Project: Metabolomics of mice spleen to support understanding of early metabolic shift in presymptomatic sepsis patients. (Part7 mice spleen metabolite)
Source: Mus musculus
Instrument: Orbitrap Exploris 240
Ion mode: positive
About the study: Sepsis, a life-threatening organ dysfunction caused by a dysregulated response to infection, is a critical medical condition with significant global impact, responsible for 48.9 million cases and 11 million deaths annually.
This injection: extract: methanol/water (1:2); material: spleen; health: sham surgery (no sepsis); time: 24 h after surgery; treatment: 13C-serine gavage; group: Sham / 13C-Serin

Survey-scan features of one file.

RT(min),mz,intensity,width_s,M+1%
4.48,404.250,2.4e6,3,-
4.48,204.087,1.2e6,3,-
4.48,337.714,1.0e6,3,-
4.48,236.113,8.4e5,3,-
4.48,675.224,6.5e5,3,-
4.48,675.425,6.2e5,3,-
4.48,389.240,5.2e5,3,-
4.48,562.854,5.1e5,3,76
4.48,186.076,4.9e5,3,-
4.48,637.038,4.7e5,3,-
4.48,675.024,4.5e5,3,-
4.48,637.164,4.4e5,3,-
4.48,844.028,4.1e5,3,-
4.48,675.624,4.0e5,3,-
4.48,637.289,3.4e5,4,-
4.48,637.967,3.2e5,3,-
4.48,562.687,2.9e5,3,-
4.48,843.777,2.9e5,3,-
4.48,728.186,2.7e5,3,-
4.49,260.197,9.2e5,3,-
4.49,629.741,2.7e5,3,-
4.50,279.101,2.2e6,3,-
4.50,307.083,2.0e6,3,28
4.50,213.123,1.5e6,19,12
4.50,613.159,9.1e5,3,-
4.50,274.187,7.7e5,3,-
4.50,430.259,7.1e5,3,-
4.50,356.193,5.1e5,3,-
4.50,645.527,3.7e5,3,79
4.52,282.120,1.8e6,2,-
4.52,478.604,1.8e6,2,73
4.52,249.108,1.0e6,2,-
4.52,355.544,6.2e5,2,-
4.52,289.150,4.3e5,4,-
4.52,649.418,3.0e5,5,-
4.52,645.638,2.9e5,3,-
4.53,649.168,9.0e5,3,-
4.53,708.091,6.5e5,5,-
4.53,648.918,6.2e5,4,101
4.53,599.309,5.7e5,3,-
4.53,708.000,5.6e5,4,-
4.53,599.232,5.3e5,3,-
4.53,213.134,4.9e5,3,-
4.53,599.155,4.4e5,3,-
4.53,599.078,3.3e5,3,-
4.53,599.387,3.3e5,5,-
4.54,458.236,2.0e6,4,22
4.54,649.085,9.3e5,3,-
4.54,649.001,7.3e5,3,61
4.54,375.224,5.5e5,3,-
4.54,707.910,5.2e5,3,-
4.54,659.589,4.8e5,3,106
4.54,719.733,3.6e5,3,-
4.54,778.600,3.2e5,3,-
4.54,707.818,3.1e5,4,-
4.54,653.577,2.9e5,4,-
4.54,608.929,2.9e5,4,-
4.54,719.825,2.8e5,5,-
4.54,638.575,2.6e5,5,-
4.54,778.799,2.5e5,2,-
4.54,660.175,2.5e5,5,-
4.55,431.262,2.3e6,3,21
4.55,247.129,2.2e6,4,16
4.55,288.155,1.9e6,6,10
4.55,480.286,7.4e5,3,-
4.55,659.839,6.5e5,3,-
4.55,265.687,5.9e5,3,-
4.55,659.756,5.8e5,3,-
4.55,708.181,5.2e5,4,-
4.55,659.673,4.6e5,5,77
4.55,719.551,3.8e5,3,-
4.55,609.006,3.6e5,3,-
4.55,305.186,3.6e5,3,-
4.55,674.180,3.6e5,3,-
4.55,609.160,3.3e5,4,-
4.55,638.409,3.3e5,4,-
4.55,674.096,3.0e5,5,-
4.55,719.642,2.9e5,3,-
4.55,638.324,2.6e5,4,66
4.55,673.429,2.5e5,6,113
4.56,468.601,2.1e6,2,71
4.56,208.653,1.3e6,3,-
4.56,290.171,8.1e5,3,-
4.56,244.129,7.0e5,3,-
4.56,416.298,6.7e5,3,-
4.56,245.113,6.6e5,3,-
4.56,563.015,6.6e5,3,-
4.56,675.417,6.1e5,3,-
4.56,200.139,5.6e5,3,-
4.56,562.849,4.9e5,3,-
4.56,319.161,3.3e5,3,-
4.56,627.819,3.3e5,3,-
4.56,627.735,3.0e5,3,-
4.56,684.620,2.7e5,3,-
4.57,290.135,1.2e6,3,-
4.57,675.216,6.8e5,3,-
4.57,272.124,6.0e5,3,-
4.57,675.619,5.4e5,3,-
4.57,843.768,5.3e5,3,-
4.57,844.021,3.7e5,3,-
